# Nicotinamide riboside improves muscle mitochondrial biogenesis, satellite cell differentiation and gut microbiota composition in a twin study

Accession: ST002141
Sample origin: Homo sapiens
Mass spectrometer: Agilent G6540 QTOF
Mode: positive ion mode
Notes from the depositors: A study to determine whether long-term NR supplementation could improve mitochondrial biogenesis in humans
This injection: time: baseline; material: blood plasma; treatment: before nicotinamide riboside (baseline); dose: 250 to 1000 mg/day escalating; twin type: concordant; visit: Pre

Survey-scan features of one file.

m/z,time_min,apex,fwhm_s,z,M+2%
652.381,1.78,7.8e2,5,-,-
476.255,1.78,6.6e2,4,-,-
718.430,1.78,4.7e2,5,-,-
462.297,1.78,4.6e2,7,-,-
440.383,1.78,4.2e2,16,-,-
540.367,1.79,3.4e3,6,1,-
504.307,1.79,9.9e2,4,-,-
409.343,1.79,9.2e2,5,-,-
391.342,1.79,6.9e2,16,-,-
875.589,1.79,6.0e2,4,-,-
171.150,1.79,5.6e2,13,-,-
213.196,1.79,4.1e2,9,-,-
482.325,1.80,3.2e3,6,1,-
460.281,1.80,3.0e3,5,1,-
512.334,1.80,2.3e3,9,1,-
369.346,1.80,5.0e2,19,-,-
364.142,1.80,4.3e2,8,-,-
242.220,1.80,4.1e2,10,-,-
561.338,1.81,2.4e3,4,-,-
409.371,1.81,9.7e2,14,-,-
550.313,1.81,8.6e2,5,-,-
234.221,1.81,6.1e2,14,-,-
90.935,1.81,6.0e2,8,-,-
410.347,1.81,5.8e2,4,-,-
237.233,1.81,5.7e2,25,-,-
111.055,1.81,4.5e2,11,-,-
480.308,1.82,2.4e3,5,1,-
510.357,1.82,9.5e2,4,-,-
385.347,1.82,7.6e2,6,-,-
702.543,1.82,5.0e2,9,-,-
318.210,1.82,4.7e2,6,-,-
339.345,1.83,1.5e3,16,-,-
710.203,1.83,4.6e2,4,-,-
62.929,1.83,4.3e2,9,-,-
259.667,1.84,1.5e3,4,-,-
279.170,1.84,9.9e2,4,-,-
122.081,1.84,8.8e2,18,-,-
257.223,1.84,6.3e2,13,-,-
168.122,1.84,5.7e2,11,-,-
112.050,1.84,5.2e2,3,-,-
